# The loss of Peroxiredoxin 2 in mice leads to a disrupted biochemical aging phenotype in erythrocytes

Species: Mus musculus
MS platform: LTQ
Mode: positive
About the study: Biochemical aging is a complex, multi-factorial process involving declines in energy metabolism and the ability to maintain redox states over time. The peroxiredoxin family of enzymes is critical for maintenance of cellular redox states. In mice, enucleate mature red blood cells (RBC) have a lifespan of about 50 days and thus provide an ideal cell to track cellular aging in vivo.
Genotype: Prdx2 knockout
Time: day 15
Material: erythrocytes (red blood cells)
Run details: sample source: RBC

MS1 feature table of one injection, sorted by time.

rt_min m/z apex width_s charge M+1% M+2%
0.72 146.1 6.7e4 2 - - -
0.73 138.1 6.8e4 2 - - -
0.74 454.9 3.8e4 3 1 21 -
0.75 374.2 6.1e4 4 - - -
0.75 323.1 3.0e4 2 - - -
0.75 379.2 1.6e4 4 1 26 18
0.75 454.0 1.3e4 3 - - -
0.75 310.0 2.7e4 5 - - -
0.77 394.5 4.2e4 4 - - -
0.77 277.1 1.4e4 3 - - -
0.78 255.1 2.0e4 4 - - -
0.78 190.1 1.7e4 3 - - -
0.78 272.1 1.6e4 3 - - -
0.79 274.1 1.3e4 4 - - -
0.79 369.3 5.5e4 12 1 38 -
0.79 144.2 4.3e4 3 - - -
0.82 246.1 3.8e4 4 - - -
0.83 175.1 3.5e4 4 - - -
0.85 269.0 3.9e4 2 1 19 -
0.85 292.0 1.8e4 4 - - -
0.85 309.0 1.5e4 4 - - -
0.85 314.1 1.1e4 5 - - -
0.87 336.1 4.1e4 6 - - -
0.88 578.0 1.2e4 2 1 25 -
0.90 278.2 1.8e4 4 - - -
0.92 248.1 1.9e4 2 - - -
0.93 136.1 2.3e4 12 - - -
0.93 276.1 6.8e4 2 1 22 -
0.93 249.1 4.0e4 2 1 19 -
0.93 141.1 1.7e4 4 - - -
0.96 324.3 3.8e4 28 - - -
0.98 174.1 1.5e4 13 - - -
0.98 244.1 1.1e4 3 - - -
0.99 411.1 1.2e4 10 - - -
0.99 224.1 2.4e4 3 - - -
0.99 162.1 2.1e4 3 - - -
0.99 218.1 1.8e4 3 - - -
0.99 274.1 1.5e4 2 - - -
0.99 240.1 1.3e4 3 - - -
0.99 329.9 1.2e4 18 - - -
1.00 133.1 4.6e4 2 - - -
1.00 202.0 3.3e4 4 - - -
1.00 526.9 2.7e4 10 - - -
1.00 256.1 2.6e4 2 - - -
1.00 484.3 2.3e4 4 1 27 9
1.03 130.1 4.9e4 2 - - -
1.05 428.0 2.8e4 7 - - -
1.05 409.1 2.4e4 2 1 29 -
1.05 178.0 2.1e4 16 - - -
1.05 189.1 2.0e4 2 - - -
1.07 484.3 1.4e4 3 - - -
1.09 229.8 5.3e4 2 - - -
1.09 275.9 2.1e4 2 - - -
1.09 356.9 1.8e4 2 - - -
1.09 192.1 1.5e4 6 - - -
1.09 271.1 1.1e4 5 - - -
1.09 563.7 4.5e4 2 1 31 8
1.09 158.2 2.0e4 4 - - -
1.09 447.1 1.6e4 3 - - -
1.09 447.8 1.3e4 2 - - -
1.09 272.1 1.1e4 3 - - -
1.10 490.9 1.6e4 2 - - -
1.10 208.0 1.6e4 6 - - -
1.10 397.1 1.4e4 3 - - -
1.10 696.8 1.1e4 3 - - -
1.11 222.0 2.4e4 3 - - -
1.11 247.1 2.0e4 2 - - -
1.11 280.0 1.9e4 2 - - -
1.11 108.1 1.2e4 4 - - -
1.11 226.2 1.1e4 3 - - -
1.11 321.9 2.5e4 1 - - -
1.11 284.0 1.2e4 3 - - -
1.12 175.1 2.6e4 3 - - -
1.12 321.1 2.3e4 3 - - -
1.12 265.3 2.0e4 4 - - -
1.12 419.0 1.9e4 2 - - -
1.12 235.2 1.7e4 3 - - -
1.12 381.8 1.5e4 3 - - -
1.12 259.1 1.3e4 3 - - -
1.12 322.9 1.1e4 1 - - -
1.13 212.9 6.7e4 2 - - -
1.13 286.9 2.0e4 3 1 25 -
1.13 191.1 2.0e4 2 - - -
1.13 610.2 1.6e4 2 - - -
1.13 266.0 1.3e4 2 - - -
1.13 546.8 4.4e4 2 1 55 -
1.13 326.7 1.1e4 2 - - -
1.13 254.1 9.9e3 2 - - -
1.13 301.1 9.7e3 2 - - -
1.14 212.2 2.5e4 4 - - -
1.14 214.0 1.8e4 4 - - -
1.15 229.2 1.7e4 3 - - -
1.15 365.1 1.8e4 4 - - -
1.15 290.2 1.5e4 3 - - -
1.16 977.7 1.8e4 1 1 50 -
1.16 392.7 1.7e4 2 - - -
1.16 330.0 1.4e4 5 - - -
1.16 668.1 1.2e4 2 - - -
1.16 393.1 9.7e3 3 - - -
1.17 251.1 3.8e4 2 - - -
1.17 292.2 2.2e4 1 - - -
1.17 113.1 1.6e4 8 - - -
1.17 349.1 3.1e4 2 - - -
1.17 112.2 1.2e4 4 - - -
1.18 443.5 1.8e4 2 - - -
1.19 526.9 2.4e4 10 - - -
1.20 194.2 1.2e4 4 - - -
1.21 109.1 2.3e4 2 - - -
1.21 215.1 1.6e4 11 - - -
1.21 744.0 1.5e4 3 1 22 -
1.21 111.1 9.8e3 9 - - -
1.22 223.9 3.1e4 10 - - -
1.22 110.3 1.0e4 5 - - -
1.23 394.5 3.5e4 4 - - -
1.23 354.1 1.6e4 3 - - -
1.23 686.0 1.2e4 3 1 33 -
1.24 995.8 2.0e4 2 - - -
1.24 683.0 2.0e4 2 1 34 -
1.24 675.5 1.1e4 2 - - -
1.24 382.1 1.8e4 3 - - -
1.24 214.1 1.6e4 10 - - -
1.26 383.2 3.7e4 2 1 17 -
1.26 247.1 1.9e4 4 - - -
1.26 193.1 1.4e4 12 - - -
1.26 209.2 2.6e4 6 - - -
1.26 122.2 1.0e4 15 - - -
1.27 344.1 3.5e4 2 1 20 15
1.28 121.1 4.5e4 2 - - -
1.28 159.1 1.9e4 12 - - -
1.28 366.2 1.0e4 2 1 40 -
1.28 199.0 4.0e4 11 - - -
1.29 276.1 1.2e4 2 - - -
1.30 129.1 7.3e4 3 - - -
1.30 145.1 3.7e4 4 - - -
1.30 235.0 2.2e4 3 - - -
1.30 206.1 1.6e4 7 - - -
1.30 128.2 1.4e4 22 - - -
1.30 237.9 1.3e4 2 - - -
1.30 167.0 4.7e4 51 - - -
1.30 138.3 3.4e4 4 - - -
1.30 470.1 2.8e4 2 1 22 18
1.30 556.2 1.1e4 2 1 22 -
1.30 312.3 1.0e4 4 - - -
1.31 207.2 1.4e4 7 - - -
1.31 329.3 1.1e4 2 - - -
1.32 147.1 5.7e4 3 - - -
1.32 279.0 5.0e4 7 - - -
1.32 205.1 3.3e4 10 - - -
1.32 274.1 2.5e4 2 1 27 -
1.32 103.2 2.4e4 11 - - -
1.32 162.1 1.5e4 6 - - -
1.32 313.0 1.3e4 13 - - -
1.33 194.1 1.9e4 6 - - -
1.33 148.1 1.7e4 11 - - -
1.33 174.1 1.6e4 12 - - -
1.33 329.9 1.6e4 4 - - -
1.33 230.0 1.2e4 2 - - -
1.33 278.4 1.9e4 11 - - -
1.33 410.2 1.3e4 4 - - -
1.33 372.9 1.2e4 3 - - -
1.34 372.0 4.1e4 2 1 14 -
1.34 365.9 1.3e4 2 1 37 -
1.34 336.8 3.0e4 2 1 30 -
1.34 579.9 2.2e4 2 - - -
1.34 246.0 2.1e4 2 - - -
1.34 326.3 1.9e4 2 - - -
1.34 401.4 1.8e4 2 - - -
1.34 406.5 1.5e4 2 - - -
1.34 446.0 1.1e4 2 - - -
1.34 426.2 1.1e4 3 - - -
1.34 288.1 1.0e4 6 - - -
1.34 385.2 1.0e4 4 - - -
1.35 639.6 6.0e4 2 1 20 -
1.35 182.1 5.7e4 3 - - -
1.35 503.8 5.3e4 2 - - -
1.35 355.1 3.0e4 2 - - -
1.35 666.0 2.9e4 2 - - -
1.35 336.0 2.7e4 2 - - -
1.35 320.0 2.1e4 2 - - -
1.35 335.2 1.7e4 4 - - -
1.35 402.3 1.5e4 2 1 30 -
1.35 664.4 1.4e4 3 - - -
1.35 409.2 1.3e4 2 - - -
1.35 351.6 1.3e4 3 - - -
1.36 400.2 2.9e4 3 - - -
1.36 347.3 1.2e4 1 - - -
1.36 356.0 1.2e4 3 - - -
1.36 299.0 9.7e3 3 - - -
1.38 209.2 2.2e4 8 - - -
1.38 329.0 1.6e4 4 - - -
1.38 344.1 1.1e4 2 - - -
1.38 412.0 1.0e4 6 - - -
1.39 394.4 3.0e4 2 - - -
1.39 262.1 2.6e4 2 - - -
1.39 329.4 2.1e4 3 - - -
1.39 214.1 1.4e4 8 - - -
1.39 775.2 1.1e4 2 1 26 -
1.39 259.8 1.0e4 7 - - -
1.40 226.1 1.4e4 3 - - -
1.40 572.2 1.4e4 2 1 24 -
